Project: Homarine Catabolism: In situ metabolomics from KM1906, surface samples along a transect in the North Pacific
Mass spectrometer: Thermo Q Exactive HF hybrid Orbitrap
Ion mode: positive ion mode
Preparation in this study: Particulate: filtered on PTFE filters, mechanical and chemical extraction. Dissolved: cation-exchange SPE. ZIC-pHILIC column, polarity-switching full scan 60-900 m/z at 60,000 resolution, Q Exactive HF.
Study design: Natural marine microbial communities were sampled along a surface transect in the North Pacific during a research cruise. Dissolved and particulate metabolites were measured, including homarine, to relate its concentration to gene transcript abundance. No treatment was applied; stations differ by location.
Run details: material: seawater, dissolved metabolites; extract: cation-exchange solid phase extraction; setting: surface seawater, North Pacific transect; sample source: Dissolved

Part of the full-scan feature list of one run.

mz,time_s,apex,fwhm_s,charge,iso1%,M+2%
124.087,957,2.5e5,50,-,-,-
100.076,963,1.9e5,40,-,-,-
112.062,963,9.8e4,20,-,-,-
61.040,964,3.3e5,215,-,-,-
98.072,964,2.1e5,53,-,-,-
64.017,978,2.1e5,15,-,-,-
123.041,983,2.2e5,50,-,-,-
75.056,983,2.2e5,132,-,-,-
100.076,984,2.0e5,20,-,-,-
124.087,999,2.4e5,6,-,-,-
72.081,1002,3.0e5,216,-,-,-
112.062,1002,2.5e5,15,-,-,-
102.092,1002,1.3e5,582,-,-,-
95.061,1002,9.9e4,22,-,-,-
100.076,1003,2.4e5,30,-,-,-
100.113,1009,1.2e5,168,-,-,-
75.056,1011,2.3e5,15,-,-,-
137.984,1011,1.4e5,125,-,-,-
62.982,1012,3.7e5,189,-,-,-
203.956,1012,8.2e4,133,-,-,-
123.041,1013,2.4e5,20,1,16,-
124.087,1016,2.5e5,14,-,-,-
75.100,1017,1.5e5,158,-,-,-
88.076,1020,3.4e5,275,-,-,-
111.092,1022,1.7e5,157,-,-,-
124.087,1023,2.4e5,9,-,-,-
115.123,1023,1.2e5,213,-,-,-
278.903,1025,8.8e4,184,-,-,-
124.087,1029,2.4e5,9,-,-,-
162.929,1030,1.4e5,183,-,-,-
100.076,1033,1.7e5,20,-,-,-
123.041,1037,2.3e5,28,-,-,-
96.958,1038,8.0e4,186,-,-,-
144.928,1041,1.2e5,185,-,-,-
75.056,1044,2.4e5,41,-,-,-
202.922,1044,1.4e5,182,-,-,-
116.107,1050,7.9e4,121,-,-,-
128.954,1051,1.5e6,185,-,-,-
168.946,1051,1.2e5,182,-,-,-
95.061,1051,1.2e5,18,-,-,-
111.067,1051,8.0e4,280,-,-,-
112.062,1052,2.9e5,13,-,-,-
97.040,1052,8.5e4,18,-,-,-
98.072,1055,2.4e5,114,-,-,-
234.918,1056,1.3e5,117,-,-,-
64.017,1059,2.3e5,73,-,-,-
75.100,1059,1.6e5,221,-,-,-
100.113,1059,1.1e5,166,-,-,-
123.041,1063,2.0e5,25,-,-,-
325.897,1070,2.5e5,22,-,-,-
307.946,1070,1.7e5,22,-,-,-
303.915,1070,1.2e5,17,-,-,-
347.879,1070,9.9e4,22,-,-,-
335.910,1071,1.5e5,15,-,-,-
340.866,1071,1.2e5,20,-,-,-
514.859,1074,6.5e5,11,-,-,-
100.076,1074,2.0e5,18,-,-,-
497.832,1074,1.1e5,9,-,-,-
776.740,1074,7.9e4,10,-,-,-
257.933,1074,6.0e6,13,1,0,2
262.888,1074,2.1e6,17,-,-,-
519.814,1074,5.3e5,12,-,-,-
524.770,1074,2.6e5,13,-,-,-
130.159,1074,2.0e5,31,-,-,-
360.907,1074,1.5e5,18,-,-,-
541.796,1074,1.5e5,12,-,-,-
502.787,1074,8.9e4,10,-,-,-
274.960,1075,7.1e5,13,-,-,-
279.915,1075,4.3e5,17,-,-,-
546.752,1075,2.2e5,15,-,-,-
536.841,1075,1.1e5,11,-,-,-
284.870,1077,9.2e5,22,-,-,-
568.734,1077,8.7e4,15,-,-,-
285.964,1077,8.0e4,18,-,-,-
306.852,1078,3.2e5,22,-,-,-
328.834,1078,9.6e4,28,-,-,-
362.848,1081,1.1e5,22,-,-,-
62.061,1085,3.3e5,16,-,-,-
137.984,1087,1.1e5,11,-,-,-
144.928,1089,1.1e5,19,-,-,-
396.916,1093,7.9e4,193,-,-,-
112.062,1101,1.5e5,14,-,-,-
62.061,1102,3.3e5,9,-,-,-
337.899,1103,3.6e5,12,-,-,-
100.076,1103,2.2e5,36,1,8,-
342.855,1103,1.9e5,11,-,-,-
364.837,1103,1.6e5,12,-,-,-
386.819,1104,9.3e4,13,-,-,-
354.926,1104,9.2e4,11,-,-,-
62.061,1105,3.3e5,9,-,-,-
124.087,1112,1.9e5,116,-,-,-
62.061,1115,2.9e5,4,-,-,-
123.041,1115,2.4e5,37,1,12,-
400.888,1115,1.3e5,209,-,-,-
64.017,1116,1.8e5,40,-,-,-
62.061,1120,3.1e5,7,-,-,-
98.072,1129,2.0e5,50,-,-,-
130.159,1130,1.8e5,61,-,-,-
62.061,1134,3.0e5,13,-,-,-
62.061,1139,2.9e5,10,-,-,-
92.037,1148,1.7e5,7,-,-,-
113.108,1153,2.8e5,36,-,-,-
278.903,1153,8.8e4,232,-,-,-
111.092,1157,1.2e5,81,-,-,-
64.017,1159,1.7e5,106,-,-,-
112.062,1166,1.3e5,16,-,-,-
62.061,1170,2.8e5,23,-,-,-
72.082,1170,2.0e5,20,-,-,-
88.076,1171,2.9e5,8,-,-,-
130.159,1172,1.6e5,22,-,-,-
123.041,1173,2.4e5,82,-,-,-
100.076,1176,2.0e5,55,-,-,-
98.072,1185,2.1e5,41,-,-,-
62.061,1186,2.8e5,20,-,-,-
72.081,1193,1.6e5,11,-,-,-
62.061,1196,2.7e5,6,-,-,-
75.056,1199,2.4e5,108,-,-,-
61.040,1207,5.1e5,275,-,-,-
62.061,1207,3.2e5,11,-,-,-
75.056,1207,2.4e5,9,-,-,-
123.041,1213,2.4e5,13,-,-,-
100.076,1217,1.9e5,48,-,-,-
72.081,1218,1.7e5,48,-,-,-
62.061,1219,2.9e5,31,-,-,-
214.090,1220,2.0e7,557,1,10,4
231.116,1220,3.0e6,405,-,-,-
158.027,1220,8.7e5,496,-,-,-
123.041,1225,2.4e5,9,-,-,-
130.159,1227,1.7e5,98,-,-,-
111.092,1239,9.5e4,10,-,-,-
351.938,1242,8.5e4,154,-,-,-
62.061,1245,2.5e5,6,-,-,-
124.087,1251,1.7e5,55,1,10,-
111.092,1251,9.3e4,20,-,-,-
62.061,1252,2.5e5,8,-,-,-
123.041,1255,2.4e5,34,1,12,-
62.061,1257,2.5e5,7,-,-,-
119.040,1259,8.6e4,117,-,-,-
123.041,1265,2.0e5,7,-,-,-
72.082,1268,1.8e5,40,-,-,-
100.076,1269,2.0e5,41,-,-,-
98.072,1271,2.3e5,108,-,-,-
375.938,1272,1.0e5,171,-,-,-
100.076,1281,1.8e5,13,-,-,-
62.061,1288,2.4e5,6,-,-,-
102.092,1295,1.2e5,28,-,-,-
64.017,1298,2.2e5,66,-,-,-
100.076,1300,1.8e5,21,-,-,-
338.342,1307,5.5e5,4,1,18,-
228.196,1307,1.6e5,5,-,-,-
313.144,1307,1.1e5,5,-,-,-
274.274,1307,1.1e5,7,-,-,-
290.269,1307,8.6e4,5,-,-,-
62.061,1308,2.6e5,19,-,-,-
391.285,1309,4.4e5,6,1,24,-
124.087,1309,2.3e5,21,1,6,-
309.041,1309,9.5e4,6,-,-,-
72.082,1313,2.0e5,20,-,-,-
